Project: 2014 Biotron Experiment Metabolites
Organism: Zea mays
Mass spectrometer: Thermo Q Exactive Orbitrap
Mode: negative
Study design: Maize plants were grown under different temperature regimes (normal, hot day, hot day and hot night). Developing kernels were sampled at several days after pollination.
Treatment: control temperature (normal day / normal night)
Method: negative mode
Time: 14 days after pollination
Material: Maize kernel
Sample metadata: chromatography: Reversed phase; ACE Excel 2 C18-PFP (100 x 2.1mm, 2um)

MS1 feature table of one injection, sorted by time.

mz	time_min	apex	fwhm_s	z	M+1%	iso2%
197.0218	0.93	8.2e4	4	-	-	-
130.0509	0.93	8.2e4	2	-	-	-
178.9941	0.93	8.1e4	4	-	-	-
535.1518	0.93	7.1e4	4	-	-	-
260.0257	0.93	3.8e5	7	1	29	-
293.0490	0.93	3.4e5	3	-	-	-
532.1335	0.93	2.1e5	3	-	-	-
496.1780	0.93	2.0e5	6	-	-	-
294.0289	0.93	1.8e5	4	-	-	-
445.0720	0.93	1.7e5	4	-	-	-
327.1408	0.93	1.5e5	3	-	-	-
570.1801	0.93	1.4e5	3	-	-	-
214.0330	0.93	1.4e5	4	-	-	-
301.1138	0.93	1.3e5	3	-	-	-
338.9885	0.93	1.3e5	9	-	-	-
687.1250	0.93	1.2e5	2	-	-	-
368.1241	0.93	9.6e4	1	-	-	-
74.0240	0.93	8.8e4	2	-	-	-
180.9733	0.93	8.5e4	3	-	-	-
737.0710	0.93	8.1e4	2	-	-	-
610.0783	0.93	7.6e4	2	-	-	-
482.1285	0.93	4.7e4	2	-	-	-
123.0201	0.93	4.4e4	3	-	-	-
594.1041	0.93	4.2e4	3	-	-	-
287.0983	0.94	3.2e5	3	-	-	-
78.9584	0.94	2.7e5	5	-	-	-
281.0877	0.94	2.5e5	3	-	-	-
112.0402	0.94	2.2e5	4	-	-	-
126.0196	0.94	2.1e5	3	-	-	-
190.0179	0.94	2.0e5	3	-	-	-
255.0719	0.94	1.9e5	5	-	-	-
623.2029	0.94	1.7e5	3	-	-	-
142.9749	0.94	1.6e5	5	-	-	-
178.0438	0.94	9.3e4	5	-	-	-
328.1252	0.94	8.8e4	3	-	-	-
189.0404	0.94	7.8e4	4	-	-	-
458.1509	0.94	7.6e4	3	-	-	-
279.0482	0.94	3.2e5	5	-	-	-
510.1437	0.94	2.7e5	5	-	-	-
172.0615	0.94	2.6e5	3	-	-	-
326.1093	0.94	2.6e5	3	-	-	-
289.0332	0.94	2.0e5	8	-	-	-
514.1778	0.94	1.9e5	3	-	-	-
244.0227	0.94	1.3e5	3	-	-	-
324.0938	0.94	1.1e5	1	-	-	-
246.0617	0.94	1.0e5	3	-	-	-
200.0175	0.94	9.3e4	4	-	-	-
300.0487	0.94	8.8e4	4	-	-	-
454.1044	0.94	8.5e4	4	-	-	-
567.0528	0.94	8.0e4	6	-	-	-
852.2589	0.94	7.9e4	4	-	-	-
854.2184	0.94	4.5e4	4	-	-	-
507.0727	0.95	3.6e5	10	-	-	-
783.2065	0.95	2.0e5	8	-	-	-
447.1540	0.95	1.8e5	4	-	-	-
409.0956	0.95	1.7e5	5	-	-	-
226.9961	0.95	1.2e5	2	-	-	-
154.9740	0.95	1.2e5	3	-	-	-
327.0103	0.95	1.1e5	5	-	-	-
157.0254	0.95	1.1e5	2	-	-	-
409.0743	0.95	1.1e5	4	-	-	-
505.1777	0.95	1.0e5	2	-	-	-
319.0430	0.95	9.0e4	6	-	-	-
318.1305	0.95	8.7e4	3	-	-	-
168.0429	0.95	8.6e4	4	-	-	-
418.1286	0.95	7.5e4	2	-	-	-
213.0167	0.95	6.5e4	2	-	-	-
110.9850	0.95	2.3e5	6	-	-	-
499.1421	0.95	1.1e5	1	-	-	-
343.1244	0.95	9.4e4	4	-	-	-
209.0552	0.95	8.2e4	2	-	-	-
943.2532	0.96	2.7e5	10	1	37	-
194.9464	0.96	2.6e5	4	-	-	-
356.9993	0.96	2.0e5	5	-	-	-
349.0540	0.96	1.7e5	5	-	-	-
262.0568	0.96	1.4e5	3	-	-	-
885.2274	0.96	8.8e4	3	-	-	-
732.7111	0.96	2.0e5	2	-	-	-
238.8915	0.96	1.9e5	3	-	-	-
116.9284	0.96	1.6e5	5	-	-	-
139.0035	0.96	1.4e5	14	-	-	-
134.0342	0.96	1.1e5	2	-	-	-
515.1610	0.96	1.0e5	2	-	-	-
966.7532	0.96	4.9e4	2	-	-	-
333.0591	0.96	4.3e4	4	-	-	-
229.0115	0.97	3.7e5	7	-	-	-
132.8541	0.97	3.5e5	4	-	-	-
88.9875	0.97	2.8e5	5	-	-	-
559.0440	0.97	1.5e5	4	-	-	-
459.0452	0.97	1.3e5	6	-	-	-
323.0788	0.97	1.7e5	3	-	-	-
631.1488	0.97	1.2e5	3	-	-	-
185.9889	0.97	9.3e4	11	-	-	-
581.0725	0.97	8.0e4	3	-	-	-
776.6981	0.97	4.3e4	2	-	-	-
273.0018	0.98	9.6e4	5	-	-	-
563.1469	0.98	5.7e4	3	-	-	-
513.0856	0.98	4.0e5	5	1	13	-
321.0631	0.98	3.4e5	4	-	-	-
133.0458	0.98	3.0e5	3	-	-	-
132.9802	0.98	2.7e5	3	-	-	-
795.1923	0.98	2.4e5	4	-	-	-
537.0624	0.98	2.1e5	7	-	-	-
216.9752	0.98	9.9e4	2	-	-	-
116.0714	0.99	2.7e5	7	-	-	-
855.2028	0.99	2.7e5	5	1	44	-
319.1144	0.99	2.6e5	10	-	-	-
421.0755	0.99	4.8e4	6	-	-	-
98.9555	0.99	4.8e4	6	-	-	-
72.9924	0.99	3.1e5	1	-	-	-
276.9884	0.99	2.4e5	14	-	-	-
319.0067	0.99	1.8e5	2	-	-	-
611.0618	0.99	1.3e5	3	-	-	-
533.0888	0.99	1.3e5	2	-	-	-
219.0507	0.99	4.2e4	4	-	-	-
566.0510	1.00	3.1e5	12	-	-	-
175.0359	1.00	2.2e5	4	-	-	-
268.9468	1.00	1.3e5	3	-	-	-
302.0490	1.00	1.2e5	2	-	-	-
230.9907	1.00	4.5e5	8	-	-	-
415.0258	1.00	1.5e5	2	-	-	-
669.0875	1.00	1.4e5	2	-	-	-
624.6366	1.00	1.3e5	4	-	-	-
536.0397	1.00	7.5e4	15	-	-	-
230.9817	1.00	6.7e4	2	-	-	-
885.7269	1.00	6.3e4	4	-	-	-
144.0382	1.00	5.7e4	3	-	-	-
288.0337	1.00	5.5e4	6	-	-	-
393.0438	1.01	4.5e5	9	-	-	-
267.0357	1.01	2.5e5	13	-	-	-
795.6949	1.01	1.8e5	6	-	-	-
176.9787	1.01	5.8e4	3	-	-	-
543.1103	1.03	1.1e5	2	-	-	-
549.0836	1.03	1.1e5	7	-	-	-
658.1963	1.03	5.6e4	4	-	-	-
116.0352	1.03	4.4e4	4	-	-	-
529.1528	1.03	2.8e5	7	-	-	-
135.0206	1.03	2.2e5	10	-	-	-
136.0215	1.03	2.0e5	5	-	-	-
390.1225	1.03	1.5e5	4	-	-	-
966.7526	1.03	4.9e4	2	-	-	-
385.0989	1.04	2.1e5	5	-	-	-
381.0867	1.04	5.1e4	3	-	-	-
133.0471	1.04	4.6e5	5	-	-	-
885.2262	1.04	1.1e5	2	-	-	-
631.1242	1.04	1.0e5	2	-	-	-
529.0496	1.04	9.3e4	5	-	-	-
311.0980	1.05	1.3e5	2	-	-	-
516.1565	1.05	7.8e4	5	-	-	-
111.0086	1.05	3.1e5	5	-	-	-
555.1174	1.05	2.0e5	12	-	-	-
78.9584	1.05	1.1e5	2	-	-	-
356.9895	1.05	7.6e4	7	-	-	-
580.0305	1.05	5.4e4	3	-	-	-
75.0080	1.06	4.8e5	9	-	-	-
72.9925	1.06	3.0e5	3	-	-	-
518.1433	1.06	4.3e5	12	-	-	-
127.0038	1.06	1.3e5	4	-	-	-
72.9915	1.06	1.2e5	2	-	-	-
110.0245	1.06	1.1e5	2	-	-	-
112.9876	1.06	7.5e4	3	-	-	-
189.0405	1.06	5.5e4	8	-	-	-
595.0887	1.07	2.4e5	13	-	-	-
128.0103	1.07	1.5e5	6	-	-	-
612.1773	1.07	1.0e5	6	-	-	-
230.9817	1.07	5.1e4	2	-	-	-
190.9726	1.07	2.8e5	17	-	-	-
606.0741	1.07	1.8e5	3	-	-	-
114.0277	1.07	7.5e4	1	-	-	-
175.0183	1.08	1.6e5	3	-	-	-
192.9696	1.08	1.2e5	5	-	-	-
132.8539	1.08	4.0e5	6	-	-	-
252.9729	1.08	2.9e5	20	-	-	-
132.8568	1.08	1.5e5	6	-	-	-
528.1048	1.08	1.1e5	2	-	-	-
404.9987	1.08	8.5e4	6	-	-	-
440.0778	1.09	2.0e5	8	-	-	-
118.9984	1.09	1.6e5	4	-	-	-
459.0448	1.09	9.3e4	9	-	-	-
734.2338	1.09	4.7e4	3	-	-	-
72.9924	1.09	2.5e5	2	-	-	-
638.1861	1.09	9.3e4	4	-	-	-
156.9753	1.09	7.1e4	2	-	-	-
405.0794	1.09	4.3e4	7	-	-	-
370.1354	1.10	2.7e5	11	-	-	-
161.0063	1.10	2.2e5	14	-	-	-
481.9767	1.10	1.2e5	3	-	-	-
172.0615	1.10	7.4e4	4	-	-	-
130.0509	1.10	4.6e4	4	-	-	-
669.0856	1.10	1.3e5	2	-	-	-
745.1111	1.10	1.1e5	4	-	-	-
182.0456	1.10	1.1e5	3	-	-	-
112.0039	1.10	1.0e5	5	-	-	-
180.0160	1.10	9.3e4	6	-	-	-
498.1152	1.11	1.5e5	7	-	-	-
689.1750	1.11	1.2e5	8	-	-	-
519.1448	1.11	1.0e5	5	-	-	-
132.9754	1.11	3.5e5	1	-	-	-
432.1077	1.11	3.4e5	13	-	-	-
579.0257	1.11	3.3e5	32	-	-	-
133.0480	1.11	3.2e5	4	-	-	-
647.0992	1.12	2.2e5	10	1	29	-
519.0478	1.12	1.9e5	10	-	-	-
311.0507	1.12	1.4e5	17	-	-	-
445.1202	1.12	1.0e5	2	-	-	-
144.0304	1.12	5.5e4	6	-	-	-
687.1254	1.13	8.3e4	2	-	-	-
112.9876	1.13	4.9e4	3	-	-	-
653.1170	1.13	3.6e5	9	-	-	-
664.1602	1.14	2.7e5	8	-	-	-
840.2323	1.14	2.6e5	12	1	43	-
439.0047	1.14	2.3e5	7	-	-	-
320.9548	1.14	1.9e5	9	-	-	-
310.9521	1.14	1.2e5	11	-	-	-
110.0245	1.14	8.7e4	4	-	-	-
675.0958	1.14	8.7e4	2	-	-	-
126.0198	1.14	8.6e4	8	-	-	-
516.1333	1.14	4.5e4	3	-	-	-
637.1833	1.14	2.6e5	10	-	-	-
519.0947	1.14	1.5e5	5	-	-	-
347.0018	1.14	1.2e5	11	-	-	-
559.1988	1.14	8.9e4	3	-	-	-
559.0818	1.15	1.2e5	9	-	-	-
995.2300	1.15	6.8e4	5	-	-	-
567.0523	1.15	6.3e4	6	-	-	-
688.1728	1.15	3.2e5	9	-	-	-
181.0125	1.15	3.1e5	18	-	-	-
487.1307	1.15	1.4e5	9	-	-	-
533.0889	1.15	8.2e4	8	-	-	-
75.0080	1.16	4.9e5	3	-	-	-
322.0443	1.16	2.3e5	15	-	-	-
897.2347	1.16	9.9e4	3	-	-	-
563.1445	1.16	8.6e4	2	-	-	-
78.9584	1.16	7.3e4	2	-	-	-
663.0713	1.16	4.2e4	4	-	-	-
235.0458	1.16	7.9e4	2	-	-	-
861.1633	1.16	4.2e4	3	-	-	-
111.0086	1.17	2.3e5	12	-	-	-
195.0329	1.17	7.7e4	1	-	-	-
433.1084	1.17	1.1e5	5	-	-	-
456.0656	1.17	9.3e4	7	-	-	-
160.0097	1.17	7.1e4	2	-	-	-
768.1369	1.18	3.2e5	10	1	31	-
173.0455	1.18	2.3e5	12	-	-	-
196.9843	1.18	2.3e5	20	-	-	-
291.0219	1.18	2.1e5	10	-	-	-
111.0199	1.18	1.3e5	9	-	-	-
480.0775	1.18	1.3e5	26	-	-	-
607.1724	1.18	1.2e5	7	-	-	-
654.1191	1.18	1.0e5	3	-	-	-
821.1472	1.19	7.8e4	7	-	-	-
751.2121	1.19	7.0e4	5	-	-	-
245.9948	1.19	6.3e4	4	-	-	-
180.9906	1.19	6.1e4	5	-	-	-
350.9875	1.19	6.1e4	4	-	-	-
930.1912	1.19	5.9e4	5	-	-	-
102.0274	1.19	5.5e4	2	-	-	-
790.1184	1.19	9.8e4	5	-	-	-
609.0894	1.19	5.5e4	3	-	-	-
340.9887	1.19	5.1e4	3	-	-	-
445.0205	1.20	1.4e5	9	-	-	-
687.1251	1.20	8.9e4	11	-	-	-
174.9992	1.20	8.7e4	3	-	-	-
149.0091	1.20	7.6e4	3	-	-	-
237.0617	1.20	5.6e4	2	-	-	-
133.0473	1.20	1.9e5	5	-	-	-
146.0175	1.20	8.3e4	2	-	-	-
369.0049	1.20	8.1e4	6	-	-	-
259.0068	1.20	6.2e4	9	-	-	-
175.0854	1.20	5.8e4	10	-	-	-
648.1024	1.20	5.2e4	3	-	-	-
343.0391	1.21	7.6e4	3	-	-	-
172.0615	1.21	7.5e4	8	-	-	-
230.9814	1.21	6.8e4	2	-	-	-
281.0876	1.21	5.0e4	3	-	-	-
213.0016	1.21	4.7e4	4	-	-	-
301.0173	1.22	1.3e5	15	-	-	-
112.0402	1.22	6.0e4	3	-	-	-
96.0087	1.22	5.3e4	11	-	-	-
404.9984	1.22	5.0e4	5	-	-	-
154.9986	1.22	4.3e4	2	-	-	-
431.1401	1.22	4.7e5	7	1	26	-
252.9636	1.22	3.7e5	21	-	-	-
515.0558	1.22	9.0e4	3	-	-	-
302.9971	1.22	7.7e4	4	-	-	-
389.0340	1.22	6.9e4	3	-	-	-
174.9643	1.22	5.8e4	3	-	-	-
567.0525	1.22	5.4e4	2	-	-	-
635.6487	1.22	4.3e4	2	-	-	-
585.1279	1.23	1.4e5	7	-	-	-
110.9697	1.23	1.0e5	4	-	-	-
499.0895	1.23	6.6e4	5	-	-	-
115.0153	1.23	6.0e4	3	-	-	-
471.0747	1.23	5.8e4	3	-	-	-
132.9821	1.23	1.8e5	5	-	-	-
72.9924	1.23	1.8e5	3	-	-	-
175.0499	1.23	9.4e4	3	-	-	-
216.0511	1.23	4.8e4	2	-	-	-
231.0316	1.24	2.4e5	9	-	-	-
189.0404	1.24	6.2e4	11	-	-	-
445.0729	1.24	6.2e4	2	-	-	-
952.1719	1.24	5.3e4	5	-	-	-
260.9650	1.24	5.5e4	6	-	-	-
361.0174	1.24	5.2e4	2	-	-	-
441.0336	1.24	5.1e4	6	-	-	-
565.0983	1.25	1.5e5	7	-	-	-
523.0898	1.25	1.1e5	9	1	13	-
409.0955	1.25	7.1e4	7	-	-	-
695.1258	1.25	7.5e4	5	-	-	-
187.0356	1.26	3.0e5	14	-	-	-
332.0313	1.26	2.1e5	10	-	-	-
72.9924	1.26	1.6e5	2	-	-	-
176.9782	1.26	1.4e5	23	-	-	-
133.0503	1.26	1.0e5	2	-	-	-
71.0131	1.26	3.1e5	1	-	-	-
103.0033	1.26	2.2e5	15	-	-	-
362.9654	1.26	7.0e4	5	-	-	-
352.9630	1.26	6.6e4	8	-	-	-
174.9650	1.26	6.3e4	1	-	-	-
217.0159	1.26	4.8e4	3	-	-	-
586.1309	1.26	4.3e4	5	-	-	-
98.9555	1.27	6.2e4	24	-	-	-
175.2649	1.27	5.6e4	3	-	-	-
517.0713	1.27	4.5e4	4	-	-	-
71.0132	1.28	2.8e5	4	-	-	-
487.0315	1.28	1.1e5	6	-	-	-
522.0871	1.28	1.0e5	7	-	-	-
127.0038	1.28	8.3e4	4	-	-	-
115.0148	1.28	6.7e4	3	-	-	-
582.0241	1.28	6.3e4	6	-	-	-
624.0343	1.28	4.4e4	6	-	-	-
115.0400	1.28	9.9e4	42	-	-	-
279.0353	1.28	6.9e4	6	-	-	-
230.0350	1.28	6.8e4	6	-	-	-
174.0168	1.29	3.0e5	11	-	-	-
244.0153	1.29	7.8e4	6	-	-	-
351.0566	1.30	3.9e5	7	1	19	-
373.0381	1.30	3.4e5	5	1	14	-
118.9984	1.30	3.3e5	8	-	-	-
154.9960	1.30	1.9e5	21	-	-	-
133.0502	1.30	1.9e5	2	-	-	-
272.9923	1.30	1.9e5	10	-	-	-
129.0193	1.30	1.9e5	4	-	-	-
294.9736	1.30	1.1e5	6	-	-	-
601.0082	1.30	8.9e4	1	-	-	-
142.9984	1.30	8.7e4	9	-	-	-
317.0322	1.30	2.2e5	12	-	-	-
353.0104	1.30	2.1e5	7	-	-	-
72.9924	1.30	1.7e5	30	-	-	-
287.0385	1.30	1.4e5	6	-	-	-
273.0016	1.30	1.0e5	6	-	-	-
346.9925	1.30	6.7e4	4	-	-	-
515.0555	1.30	6.4e4	7	-	-	-
333.0324	1.30	5.9e4	2	-	-	-
610.0563	1.30	5.2e4	4	-	-	-
316.0356	1.30	5.1e4	5	-	-	-
310.9992	1.31	3.0e5	18	1	14	-
219.0141	1.31	1.4e5	19	-	-	-
274.9495	1.31	7.9e4	3	-	-	-
342.9363	1.31	5.3e4	5	-	-	-
343.0284	1.31	4.3e4	6	-	-	-
287.0015	1.31	2.2e5	6	-	-	-
604.0702	1.31	1.8e5	9	1	24	-
371.1185	1.31	1.3e5	8	-	-	-
90.0272	1.31	1.2e5	11	-	-	-
420.9947	1.31	1.2e5	8	-	-	-
218.9819	1.31	1.1e5	7	-	-	-
294.9832	1.31	7.8e4	7	-	-	-
238.9949	1.31	6.5e4	6	-	-	-
448.0041	1.31	6.2e4	29	-	-	-
363.0679	1.31	4.9e4	4	-	-	-
304.9829	1.32	1.8e5	14	-	-	-
232.9832	1.32	7.0e4	6	-	-	-
127.0037	1.32	5.7e4	1	-	-	-
750.0565	1.32	4.8e4	2	-	-	-
155.0096	1.32	4.6e4	6	-	-	-
245.0273	1.32	2.4e5	10	-	-	-
133.0501	1.32	1.8e5	4	-	-	-
100.0036	1.32	1.7e5	86	-	-	-
178.9939	1.32	4.4e4	2	-	-	-
521.0419	1.33	1.9e5	6	1	18	-
188.9493	1.33	5.2e4	6	-	-	-
537.0378	1.33	4.4e4	5	-	-	-
157.0115	1.33	4.7e5	9	-	-	-
647.0644	1.33	2.3e5	4	1	23	-
269.0877	1.33	8.0e4	7	-	-	-
635.0339	1.33	4.8e4	4	-	-	-
543.0232	1.33	4.6e4	3	-	-	-
345.0102	1.34	1.7e5	6	-	-	-
501.0144	1.34	1.5e5	6	-	-	-
421.0060	1.34	1.2e5	5	-	-	-
326.9641	1.34	8.8e4	17	-	-	-
132.9829	1.34	8.8e4	6	-	-	-
78.9585	1.34	5.1e4	3	-	-	-
413.0241	1.34	2.7e5	4	1	14	-
147.0298	1.34	2.5e5	19	-	-	-
435.0060	1.34	2.1e5	7	1	16	-
669.0446	1.34	1.2e5	4	1	23	-
422.9530	1.34	5.9e4	3	-	-	-
412.9984	1.35	1.6e5	6	-	-	-
